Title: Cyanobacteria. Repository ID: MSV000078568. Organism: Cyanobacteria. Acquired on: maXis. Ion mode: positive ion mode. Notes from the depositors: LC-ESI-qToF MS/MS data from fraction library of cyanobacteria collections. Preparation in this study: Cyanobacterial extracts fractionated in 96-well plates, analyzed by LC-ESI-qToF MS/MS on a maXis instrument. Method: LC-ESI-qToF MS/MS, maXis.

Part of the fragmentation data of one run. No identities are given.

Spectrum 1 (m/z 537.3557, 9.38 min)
(235.131,100%) (239.130,14%) (263.164,35%) (264.166,12%) (265.961,11%) (284.293,11%) (319.225,54%) (320.229,16%) (491.376,13%) (535.318,13%)

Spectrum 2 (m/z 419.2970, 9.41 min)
(171.123,53%) (207.142,63%) (273.270,56%) (317.215,100%) (339.245,54%) (369.803,55%) (382.314,76%) (416.317,76%) (417.267,70%) (417.307,96%)

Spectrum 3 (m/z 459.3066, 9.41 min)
(144.085,26%) (167.089,31%) (226.955,24%) (304.205,24%) (351.250,59%) (379.284,100%) (380.285,45%) (457.174,25%) (457.264,29%) (457.295,33%)

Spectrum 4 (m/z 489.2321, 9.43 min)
(447.312,23%) (453.270,100%) (454.277,39%) (455.269,23%) (473.347,24%) (473.389,31%) (487.255,23%) (487.302,32%) (487.365,25%) (487.414,29%)

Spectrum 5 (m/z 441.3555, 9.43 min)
(121.107,63%) (149.094,63%) (157.099,69%) (189.163,100%) (217.194,97%) (273.225,65%) (288.241,68%) (317.244,68%) (359.284,65%) (407.415,66%)

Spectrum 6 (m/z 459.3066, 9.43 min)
(138.050,67%) (193.082,76%) (297.752,80%) (303.723,67%) (314.697,83%) (349.208,69%) (380.293,67%) (456.278,97%) (457.281,94%) (457.354,100%)

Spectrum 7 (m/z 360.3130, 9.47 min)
(95.088,59%) (102.086,49%) (122.104,65%) (149.026,59%) (173.136,55%) (209.129,47%) (225.141,52%) (226.947,100%) (316.142,49%) (358.364,63%)

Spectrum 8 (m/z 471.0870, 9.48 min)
(116.050,20%) (129.987,17%) (135.122,16%) (172.117,100%) (273.146,22%) (379.295,17%) (385.289,18%) (403.322,18%) (469.294,89%) (469.384,22%)

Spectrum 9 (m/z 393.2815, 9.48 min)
(125.021,38%) (157.117,49%) (172.114,62%) (179.143,38%) (224.151,42%) (233.187,100%) (255.211,44%) (257.087,40%) (391.266,86%) (391.325,38%)

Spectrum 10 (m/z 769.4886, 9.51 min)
(213.076,35%) (226.949,100%) (306.135,35%) (498.907,40%) (595.549,35%) (634.878,38%) (636.482,50%) (654.492,37%) (721.423,36%) (767.526,44%)

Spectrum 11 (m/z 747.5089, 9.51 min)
(134.044,8%) (310.240,12%) (328.248,8%) (408.238,11%) (426.239,9%) (709.379,100%) (710.384,43%) (711.381,38%) (711.503,9%) (729.514,8%)

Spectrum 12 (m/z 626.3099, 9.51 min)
(418.246,14%) (443.209,14%) (500.282,18%) (515.367,13%) (544.315,16%) (546.330,28%) (590.358,100%) (591.361,46%) (592.357,40%) (624.386,28%)

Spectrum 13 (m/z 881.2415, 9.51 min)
(161.100,4%) (172.116,18%) (173.116,6%) (269.026,5%) (288.031,6%) (471.106,100%) (472.105,22%) (473.104,58%) (474.101,14%) (475.104,13%)

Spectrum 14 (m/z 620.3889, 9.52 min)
(188.101,65%) (226.952,96%) (277.176,65%) (292.280,88%) (335.176,66%) (586.484,69%) (605.979,99%) (606.576,66%) (617.400,77%) (618.425,100%)

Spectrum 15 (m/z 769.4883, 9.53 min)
(158.974,49%) (226.953,100%) (362.917,55%) (404.312,39%) (413.268,45%) (430.907,58%) (498.910,65%) (594.484,63%) (766.531,55%) (767.484,40%)

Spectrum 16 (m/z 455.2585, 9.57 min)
(151.110,8%) (193.132,8%) (345.241,8%) (373.271,100%) (374.273,14%) (375.270,8%) (413.342,21%) (414.351,13%) (439.355,13%) (452.297,8%)

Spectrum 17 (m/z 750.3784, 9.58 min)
(310.242,7%) (393.296,8%) (693.345,8%) (695.353,7%) (709.380,100%) (710.385,49%) (711.380,48%) (712.383,25%) (730.518,6%) (747.529,7%)

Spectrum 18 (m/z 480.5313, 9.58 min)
(178.116,77%) (179.075,98%) (186.089,77%) (387.335,88%) (411.899,77%) (423.270,100%) (443.273,91%) (478.252,88%) (478.729,91%) (479.020,84%)

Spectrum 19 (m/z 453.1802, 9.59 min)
(257.189,7%) (275.202,7%) (345.241,13%) (351.291,7%) (373.271,100%) (374.281,18%) (411.363,7%) (413.345,36%) (414.345,12%) (451.286,7%)

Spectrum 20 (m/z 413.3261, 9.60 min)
(111.080,44%) (203.143,100%) (297.224,54%) (311.239,61%) (377.314,60%) (395.336,96%) (396.334,74%) (410.470,83%) (411.250,72%) (411.305,65%)

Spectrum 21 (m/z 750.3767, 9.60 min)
(226.952,5%) (249.159,5%) (357.262,5%) (709.378,100%) (710.384,63%) (711.384,64%) (711.741,6%) (712.381,18%) (713.380,6%) (747.497,7%)

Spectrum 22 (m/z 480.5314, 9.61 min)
(135.127,49%) (137.131,57%) (205.025,67%) (270.311,100%) (429.355,55%) (439.334,94%) (443.264,61%) (451.257,53%) (477.347,75%) (478.317,51%)

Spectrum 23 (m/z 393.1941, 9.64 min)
(149.025,100%) (151.150,78%) (167.102,74%) (213.088,65%) (217.204,71%) (226.961,78%) (291.875,65%) (329.260,72%) (364.308,70%) (376.306,71%)

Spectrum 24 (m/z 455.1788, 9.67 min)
(236.133,6%) (263.162,5%) (345.242,6%) (351.290,5%) (373.273,100%) (374.277,26%) (375.280,12%) (453.202,16%) (453.300,4%) (453.330,8%)

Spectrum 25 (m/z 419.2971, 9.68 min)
(150.170,9%) (207.096,14%) (293.254,8%) (303.230,100%) (304.235,10%) (331.307,7%) (379.295,12%) (417.224,11%) (417.302,12%) (417.350,12%)

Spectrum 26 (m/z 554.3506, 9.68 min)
(245.077,34%) (263.160,53%) (309.144,35%) (543.900,37%) (544.893,42%) (551.354,100%) (551.795,41%) (551.906,61%) (552.362,79%) (552.621,45%)

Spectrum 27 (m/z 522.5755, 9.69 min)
(138.072,75%) (254.148,57%) (263.156,57%) (320.870,58%) (417.297,54%) (456.179,78%) (481.153,66%) (488.832,57%) (520.322,59%) (520.582,100%)

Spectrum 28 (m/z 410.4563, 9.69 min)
(144.102,56%) (150.135,52%) (161.133,50%) (243.288,53%) (268.182,53%) (324.245,60%) (333.283,62%) (391.195,50%) (408.186,72%) (408.353,100%)

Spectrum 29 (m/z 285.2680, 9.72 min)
(95.090,44%) (125.088,58%) (135.083,57%) (187.171,100%) (201.186,75%) (217.075,53%) (242.073,47%) (247.242,52%) (265.257,79%) (283.184,48%)

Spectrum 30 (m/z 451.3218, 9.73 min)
(110.036,14%) (149.094,15%) (208.149,14%) (222.160,43%) (235.129,42%) (237.142,20%) (263.162,100%) (337.242,15%) (373.268,14%) (413.275,17%)

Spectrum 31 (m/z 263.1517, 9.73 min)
(156.950,6%) (221.114,5%) (221.152,5%) (236.051,6%) (260.102,7%) (260.789,5%) (261.132,100%)

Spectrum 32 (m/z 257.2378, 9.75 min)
(101.064,6%) (102.064,6%) (103.075,8%) (135.122,7%) (156.093,6%) (159.134,6%) (229.217,100%) (230.218,10%) (247.230,19%) (248.238,8%)

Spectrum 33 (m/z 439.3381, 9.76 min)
(110.080,29%) (149.099,29%) (207.097,48%) (228.183,25%) (233.191,48%) (287.242,27%) (301.210,40%) (375.284,37%) (437.238,100%) (437.349,29%)

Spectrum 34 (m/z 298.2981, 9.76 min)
(163.120,34%) (199.144,30%) (229.215,44%) (233.185,24%) (239.232,28%) (247.221,36%) (257.246,100%) (266.100,27%) (283.222,25%) (289.188,32%)

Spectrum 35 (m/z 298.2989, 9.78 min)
(197.769,72%) (211.209,59%) (229.221,87%) (236.898,63%) (247.228,59%) (252.202,59%) (257.252,100%) (258.276,63%) (283.173,94%) (285.151,61%)

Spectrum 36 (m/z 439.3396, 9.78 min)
(109.098,27%) (150.104,27%) (183.939,28%) (233.150,30%) (285.223,29%) (291.268,33%) (303.237,32%) (391.331,30%) (437.233,100%) (437.291,34%)

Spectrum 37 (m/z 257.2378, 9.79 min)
(103.075,18%) (131.105,9%) (158.123,8%) (188.059,8%) (208.143,9%) (229.215,100%) (230.218,18%) (239.164,10%) (247.267,10%) (248.229,8%)

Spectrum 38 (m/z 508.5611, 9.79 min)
(229.217,62%) (235.130,100%) (254.146,68%) (257.252,68%) (277.169,62%) (298.315,66%) (319.218,65%) (374.220,58%) (416.158,63%) (426.127,61%)

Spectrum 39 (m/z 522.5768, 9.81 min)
(270.278,75%) (322.315,44%) (413.276,45%) (453.329,100%) (454.352,44%) (485.273,50%) (488.335,83%) (492.480,59%) (520.359,49%) (520.578,72%)

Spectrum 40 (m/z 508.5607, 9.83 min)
(270.314,33%) (361.192,21%) (373.720,33%) (380.293,23%) (441.336,100%) (441.384,19%) (442.340,22%) (500.374,18%) (505.364,25%) (506.312,20%)

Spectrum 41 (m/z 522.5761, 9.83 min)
(137.058,70%) (155.112,55%) (269.304,49%) (318.866,62%) (407.773,48%) (481.329,85%) (482.328,80%) (519.346,46%) (520.362,81%) (520.580,100%)

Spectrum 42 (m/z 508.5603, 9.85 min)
(180.183,18%) (184.986,19%) (233.137,19%) (333.226,23%) (371.028,19%) (441.339,100%) (442.331,19%) (443.346,19%) (505.345,21%) (505.453,20%)

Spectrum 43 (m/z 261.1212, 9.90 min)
(164.074,47%) (174.107,32%) (196.867,33%) (197.093,47%) (222.153,38%) (241.271,39%) (259.142,29%) (259.213,37%) (259.282,100%)

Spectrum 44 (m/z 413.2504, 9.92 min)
(107.080,30%) (189.018,34%) (301.140,99%) (352.279,23%) (353.283,37%) (410.471,49%) (410.843,34%) (411.315,32%) (411.341,30%) (411.471,100%)

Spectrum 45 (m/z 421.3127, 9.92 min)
(131.001,56%) (239.143,56%) (251.093,52%) (257.230,63%) (259.209,50%) (379.302,52%) (383.323,54%) (418.833,98%) (419.272,100%) (419.758,61%)

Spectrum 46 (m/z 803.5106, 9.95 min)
(226.952,17%) (301.139,12%) (303.226,9%) (351.198,8%) (411.272,8%) (413.265,100%) (414.268,21%) (474.248,8%) (667.400,8%) (801.467,8%)

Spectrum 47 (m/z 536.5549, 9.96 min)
(253.278,60%) (269.283,67%) (284.177,64%) (284.292,100%) (291.803,72%) (332.912,63%) (452.000,63%) (471.240,67%) (493.173,62%) (495.731,74%)

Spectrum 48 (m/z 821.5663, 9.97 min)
(133.082,71%) (158.965,87%) (226.970,75%) (391.242,72%) (393.301,94%) (451.261,100%) (456.327,87%) (547.324,75%) (627.333,87%) (817.525,81%)

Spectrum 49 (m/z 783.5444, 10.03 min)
(301.140,3%) (393.298,100%) (394.301,22%) (395.302,4%) (413.266,45%) (414.270,12%)

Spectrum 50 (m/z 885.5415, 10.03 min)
(301.142,4%) (413.266,33%) (414.269,8%) (495.299,100%) (496.302,28%) (497.304,5%) (498.243,2%)

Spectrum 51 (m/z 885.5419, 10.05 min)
(301.139,4%) (413.265,40%) (414.270,11%) (491.238,2%) (494.563,2%) (495.299,100%) (496.301,32%) (497.306,10%)

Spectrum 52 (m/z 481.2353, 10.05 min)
(94.067,3%) (175.119,3%) (234.152,3%) (270.313,3%) (301.142,5%) (405.296,2%) (413.265,100%) (414.270,32%) (414.373,2%) (415.271,4%)

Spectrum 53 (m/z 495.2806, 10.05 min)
(108.086,46%) (215.050,32%) (226.953,100%) (396.224,31%) (413.268,70%) (414.265,43%) (429.236,39%) (453.228,61%) (476.326,31%) (493.349,37%)

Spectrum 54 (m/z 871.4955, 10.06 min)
(301.140,11%) (413.265,100%) (414.268,21%) (415.271,5%) (480.548,7%) (481.254,7%) (481.554,3%) (803.543,3%)

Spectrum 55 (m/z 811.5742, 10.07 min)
(171.004,3%) (301.141,9%) (302.142,3%) (413.267,100%) (414.269,29%) (415.273,7%) (421.329,14%) (422.334,2%) (424.486,2%)

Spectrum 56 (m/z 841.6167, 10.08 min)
(279.230,17%) (347.258,40%) (375.286,83%) (413.266,100%) (414.268,20%) (450.355,39%) (451.375,44%) (455.214,71%) (456.220,19%) (702.867,18%)

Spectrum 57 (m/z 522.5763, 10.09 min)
(270.315,86%) (271.323,41%) (363.265,49%) (375.285,100%) (453.332,38%) (455.221,53%) (485.278,45%) (519.374,47%) (519.409,44%) (520.324,49%)

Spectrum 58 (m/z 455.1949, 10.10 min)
(279.229,7%) (347.258,21%) (348.256,11%) (353.306,7%) (375.288,100%) (376.292,20%) (413.267,72%) (414.269,22%) (453.283,6%) (453.328,5%)

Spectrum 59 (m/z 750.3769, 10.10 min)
(284.300,3%) (377.219,3%) (693.353,7%) (695.347,6%) (709.382,100%) (710.386,47%) (711.380,58%) (712.384,18%) (713.385,5%) (748.857,3%)

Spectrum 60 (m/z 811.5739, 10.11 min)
(189.017,8%) (193.802,7%) (301.144,10%) (413.266,100%) (414.199,5%) (414.269,29%) (421.332,12%) (422.328,6%) (457.207,7%) (465.351,5%)

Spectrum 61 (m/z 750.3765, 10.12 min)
(413.264,3%) (693.346,5%) (695.348,3%) (696.348,3%) (709.382,100%) (710.385,43%) (711.382,42%) (712.383,24%) (713.379,4%) (746.840,4%)

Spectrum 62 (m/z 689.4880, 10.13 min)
(140.019,71%) (157.094,60%) (173.118,65%) (226.954,100%) (259.134,67%) (311.929,65%) (413.261,86%) (420.888,61%) (439.189,63%) (685.573,63%)

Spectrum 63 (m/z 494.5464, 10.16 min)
(122.099,35%) (226.948,77%) (288.933,37%) (294.941,57%) (296.072,38%) (429.318,39%) (431.808,35%) (491.301,51%) (492.300,68%) (492.559,100%)

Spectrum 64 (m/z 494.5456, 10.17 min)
(141.041,20%) (189.874,18%) (226.956,100%) (288.922,22%) (427.277,23%) (455.354,24%) (456.356,28%) (463.274,19%) (492.314,20%) (492.541,21%)

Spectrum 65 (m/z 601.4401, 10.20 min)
(199.057,49%) (226.959,55%) (275.122,65%) (348.190,64%) (379.913,63%) (566.315,58%) (580.315,50%) (598.405,100%) (598.448,76%) (599.331,69%)

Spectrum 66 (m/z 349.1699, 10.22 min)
(124.113,46%) (160.130,73%) (172.988,50%) (215.133,42%) (226.949,68%) (238.086,43%) (277.183,44%) (321.117,42%) (347.166,84%) (347.256,100%)

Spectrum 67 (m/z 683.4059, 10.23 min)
(123.115,67%) (147.120,71%) (158.962,100%) (249.078,71%) (279.298,67%) (294.230,69%) (561.227,71%) (613.335,70%) (681.345,70%) (681.416,73%)

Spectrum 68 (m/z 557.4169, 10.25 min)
(133.085,80%) (199.127,74%) (231.081,68%) (237.000,71%) (247.209,70%) (280.078,100%) (303.155,90%) (312.119,70%) (383.285,70%) (427.235,68%)

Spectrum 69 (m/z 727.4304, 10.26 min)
(133.103,68%) (146.116,68%) (230.939,68%) (270.010,87%) (303.159,87%) (366.157,72%) (447.137,70%) (472.466,81%) (673.861,71%) (725.471,100%)

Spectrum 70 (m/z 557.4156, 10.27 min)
(171.139,49%) (245.232,47%) (259.076,46%) (263.086,43%) (287.250,42%) (359.293,44%) (468.659,44%) (554.379,100%) (555.309,89%) (555.389,88%)

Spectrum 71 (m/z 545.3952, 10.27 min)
(219.218,50%) (270.999,55%) (276.021,54%) (291.199,49%) (383.281,55%) (443.240,49%) (475.378,54%) (506.439,61%) (543.407,100%) (543.556,49%)

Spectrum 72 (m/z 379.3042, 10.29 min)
(123.122,66%) (125.133,55%) (135.004,55%) (175.117,49%) (202.141,54%) (242.921,53%) (322.867,52%) (332.961,50%) (336.150,60%) (376.262,100%)

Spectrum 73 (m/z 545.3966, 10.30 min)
(158.966,43%) (218.159,43%) (290.134,47%) (334.182,47%) (339.178,43%) (391.751,45%) (393.351,42%) (481.263,100%) (543.360,53%) (543.401,82%)

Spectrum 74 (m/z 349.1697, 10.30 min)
(160.135,54%) (171.113,56%) (181.106,69%) (265.117,65%) (347.089,61%) (347.139,52%) (347.178,100%) (347.256,94%)

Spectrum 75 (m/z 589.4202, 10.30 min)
(158.964,71%) (210.124,76%) (217.069,73%) (233.195,68%) (252.877,72%) (393.344,69%) (490.413,69%) (525.284,79%) (587.380,100%) (587.492,94%)

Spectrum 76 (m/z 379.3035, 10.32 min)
(135.120,34%) (156.140,51%) (184.889,33%) (196.122,31%) (243.111,38%) (243.943,75%) (308.889,31%) (311.093,31%) (377.185,100%) (377.248,46%)

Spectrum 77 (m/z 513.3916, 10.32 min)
(226.955,100%) (306.894,74%) (318.792,67%) (362.934,69%) (451.362,55%) (471.379,64%) (510.344,59%) (510.588,79%) (510.849,72%) (511.359,98%)

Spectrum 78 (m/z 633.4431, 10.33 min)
(141.053,30%) (158.962,77%) (226.953,100%) (227.961,32%) (240.099,34%) (260.128,29%) (294.943,46%) (362.929,99%) (430.917,63%) (498.887,38%)

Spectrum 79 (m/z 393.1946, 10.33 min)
(149.023,100%) (152.064,35%) (172.115,36%) (226.946,36%) (235.074,43%) (325.063,37%) (326.989,34%) (362.692,43%) (390.176,35%) (390.331,44%)

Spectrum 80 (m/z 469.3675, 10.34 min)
(211.191,27%) (227.007,46%) (269.006,27%) (394.326,31%) (395.260,30%) (428.391,41%) (438.456,26%) (466.431,39%) (467.458,100%) (469.372,37%)

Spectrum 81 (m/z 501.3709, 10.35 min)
(159.005,26%) (227.008,100%) (263.159,22%) (311.283,21%) (320.937,27%) (363.019,28%) (437.337,27%) (485.487,26%) (499.378,24%) (499.494,36%)

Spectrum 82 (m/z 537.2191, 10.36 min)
(165.136,46%) (245.177,44%) (266.032,74%) (271.224,45%) (338.102,52%) (402.039,44%) (409.421,100%) (467.464,61%) (516.604,71%) (535.460,96%)

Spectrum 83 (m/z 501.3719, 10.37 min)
(115.018,27%) (227.060,100%) (233.229,32%) (269.274,26%) (289.064,28%) (295.083,28%) (375.390,36%) (437.448,35%) (471.576,27%) (499.573,24%)

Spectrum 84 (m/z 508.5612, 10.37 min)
(128.105,47%) (155.144,49%) (169.134,48%) (307.062,66%) (309.692,46%) (365.107,54%) (425.418,47%) (441.476,49%) (465.531,57%) (505.576,100%)

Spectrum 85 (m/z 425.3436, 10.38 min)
(133.128,67%) (187.226,59%) (197.227,74%) (203.238,67%) (226.055,57%) (289.311,64%) (300.234,66%) (357.323,61%) (359.311,61%) (423.443,100%)

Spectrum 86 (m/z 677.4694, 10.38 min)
(105.125,43%) (243.231,38%) (257.240,44%) (364.252,45%) (423.304,100%) (431.131,73%) (449.531,45%) (541.513,39%) (554.561,45%) (590.881,40%)

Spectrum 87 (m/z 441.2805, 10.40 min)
(176.159,50%) (203.253,56%) (205.184,50%) (213.266,62%) (354.007,51%) (372.190,49%) (392.393,52%) (415.390,51%) (437.458,62%) (439.469,100%)

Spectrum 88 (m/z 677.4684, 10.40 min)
(139.141,71%) (200.195,100%) (227.059,96%) (353.243,65%) (363.095,71%) (364.032,63%) (368.333,68%) (375.454,80%) (465.477,69%) (495.472,83%)

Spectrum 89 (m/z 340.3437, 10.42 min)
(135.915,78%) (160.204,100%) (169.181,69%) (204.982,73%) (221.247,73%) (238.007,88%)

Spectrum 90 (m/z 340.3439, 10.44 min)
(137.181,38%) (140.162,32%) (184.983,33%) (196.203,29%) (208.046,31%) (227.290,30%) (271.116,38%) (271.225,44%) (283.112,27%) (340.345,100%)

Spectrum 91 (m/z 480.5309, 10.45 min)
(217.192,9%) (235.244,100%) (236.248,15%) (237.255,9%) (263.289,33%) (347.418,17%) (401.491,9%) (441.512,34%) (442.501,9%) (443.508,9%)

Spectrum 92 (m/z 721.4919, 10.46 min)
(173.186,64%) (237.157,62%) (266.092,100%) (284.299,68%) (429.419,62%) (637.631,68%) (657.669,68%) (677.835,68%) (719.151,70%) (719.861,74%)

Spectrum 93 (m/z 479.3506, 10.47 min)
(222.266,16%) (235.244,100%) (237.259,11%) (263.289,50%) (319.378,15%) (347.426,32%) (441.511,59%) (477.462,12%) (477.548,16%) (477.581,11%)

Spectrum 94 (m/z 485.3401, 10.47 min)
(134.139,30%) (227.061,57%) (232.745,30%) (266.296,31%) (294.877,34%) (347.330,30%) (441.513,92%) (442.514,100%) (451.999,31%) (483.587,65%)

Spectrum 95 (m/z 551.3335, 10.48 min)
(185.219,53%) (227.244,68%) (266.092,51%) (373.093,62%) (465.477,100%) (477.984,60%) (482.507,76%) (509.587,64%) (518.599,52%) (548.691,60%)

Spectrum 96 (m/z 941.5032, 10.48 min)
(227.063,20%) (307.039,5%) (329.328,5%) (363.107,7%) (413.485,5%) (494.807,6%) (495.809,8%) (522.848,100%) (523.858,57%) (524.855,12%)

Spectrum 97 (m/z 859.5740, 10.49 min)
(159.038,11%) (198.070,6%) (227.060,11%) (338.366,7%) (441.510,100%) (442.514,33%) (445.500,7%) (494.795,8%) (523.850,7%) (567.162,8%)

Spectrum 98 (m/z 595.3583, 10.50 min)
(159.042,62%) (173.165,54%) (227.067,100%) (253.296,70%) (358.884,53%) (525.544,94%) (591.735,53%) (592.746,77%) (593.620,57%) (593.737,96%)

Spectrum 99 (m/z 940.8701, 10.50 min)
(227.057,8%) (266.087,6%) (458.088,4%) (522.848,100%) (523.850,50%) (524.856,4%) (550.490,5%) (613.541,5%) (635.179,4%) (647.666,5%)

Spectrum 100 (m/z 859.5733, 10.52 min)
(219.217,4%) (227.060,8%) (315.306,6%) (363.104,7%) (438.716,7%) (441.512,100%) (442.514,39%) (443.520,5%) (497.547,5%) (858.003,6%)

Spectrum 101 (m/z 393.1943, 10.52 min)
(121.163,54%) (149.094,100%) (167.118,48%) (172.207,56%) (221.226,40%) (325.215,61%) (326.228,56%) (390.375,53%) (390.419,45%) (391.421,41%)

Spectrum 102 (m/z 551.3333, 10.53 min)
(194.228,58%) (270.307,45%) (335.406,50%) (379.417,51%) (413.454,52%) (465.470,50%) (481.496,100%) (483.978,47%) (549.577,51%) (549.729,79%)

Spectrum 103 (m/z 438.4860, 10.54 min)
(130.046,64%) (149.100,77%) (167.131,67%) (175.148,65%) (216.248,65%) (287.286,71%) (315.320,100%) (316.320,71%) (373.451,65%) (436.509,65%)

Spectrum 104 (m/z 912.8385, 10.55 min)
(227.065,9%) (431.117,5%) (441.509,5%) (494.806,100%) (495.808,35%) (496.813,9%) (522.849,12%) (579.527,4%) (604.565,5%) (911.049,5%)

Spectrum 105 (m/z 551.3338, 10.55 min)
(159.040,62%) (221.247,59%) (235.243,52%) (339.345,55%) (343.350,56%) (509.603,64%) (543.553,52%) (547.698,61%) (548.693,100%) (549.468,59%)

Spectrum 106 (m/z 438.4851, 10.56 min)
(121.157,54%) (273.185,53%) (301.327,72%) (314.662,58%) (337.393,54%) (342.318,59%) (371.343,100%) (372.340,57%) (387.989,66%) (430.801,58%)

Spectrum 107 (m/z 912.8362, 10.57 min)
(159.049,3%) (227.064,3%) (228.068,3%) (494.805,100%) (495.809,31%) (496.814,11%) (522.849,6%) (522.973,3%) (523.857,6%) (563.535,4%)

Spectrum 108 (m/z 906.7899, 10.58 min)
(159.037,16%) (227.063,34%) (363.100,16%) (441.514,24%) (442.523,16%) (494.803,100%) (522.851,24%) (703.202,24%) (904.000,24%) (905.012,23%)

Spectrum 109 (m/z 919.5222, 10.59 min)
(477.491,44%) (491.480,51%) (494.807,42%) (506.514,41%) (536.498,44%) (563.535,84%) (578.568,100%) (579.573,40%) (622.581,53%) (651.596,63%)

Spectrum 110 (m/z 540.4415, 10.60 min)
(122.155,33%) (161.173,31%) (201.071,30%) (266.095,48%) (271.284,100%) (397.487,43%) (398.490,49%) (523.709,43%) (537.837,56%) (538.850,63%)

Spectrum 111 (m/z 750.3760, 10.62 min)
(617.820,9%) (695.674,6%) (696.677,5%) (709.724,100%) (710.726,44%) (711.723,50%) (712.727,22%) (713.725,6%) (747.206,7%) (748.218,12%)

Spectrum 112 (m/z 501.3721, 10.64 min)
(159.045,23%) (175.099,44%) (184.980,19%) (227.060,100%) (249.229,32%) (263.303,14%) (317.318,17%) (363.102,27%) (437.439,18%) (459.545,32%)

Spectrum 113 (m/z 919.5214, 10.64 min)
(477.498,76%) (494.803,56%) (506.514,66%) (535.500,68%) (563.540,100%) (564.539,57%) (578.570,74%) (579.573,66%) (604.565,71%) (622.581,58%)

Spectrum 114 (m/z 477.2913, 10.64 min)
(166.175,38%) (197.085,35%) (222.266,36%) (286.016,44%) (337.317,100%) (338.322,57%) (461.486,35%) (474.581,42%) (475.327,38%) (475.467,37%)

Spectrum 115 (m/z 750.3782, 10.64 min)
(161.140,7%) (631.727,6%) (693.685,11%) (694.695,7%) (709.722,100%) (710.730,37%) (711.721,68%) (712.726,38%) (747.216,14%) (748.214,12%)

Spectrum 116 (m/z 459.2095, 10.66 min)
(147.188,12%) (159.042,11%) (227.063,10%) (321.015,20%) (393.400,18%) (417.510,9%) (456.467,10%) (456.544,11%) (457.449,76%) (457.550,100%)

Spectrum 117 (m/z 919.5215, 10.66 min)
(477.493,67%) (491.481,50%) (518.475,100%) (535.532,69%) (536.497,87%) (549.505,60%) (563.536,89%) (578.566,96%) (604.553,89%) (622.578,59%)

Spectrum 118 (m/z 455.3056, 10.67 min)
(111.133,32%) (137.169,30%) (175.099,100%) (179.190,45%) (193.122,32%) (195.194,28%) (281.292,31%) (285.269,28%) (378.290,35%) (413.464,34%)
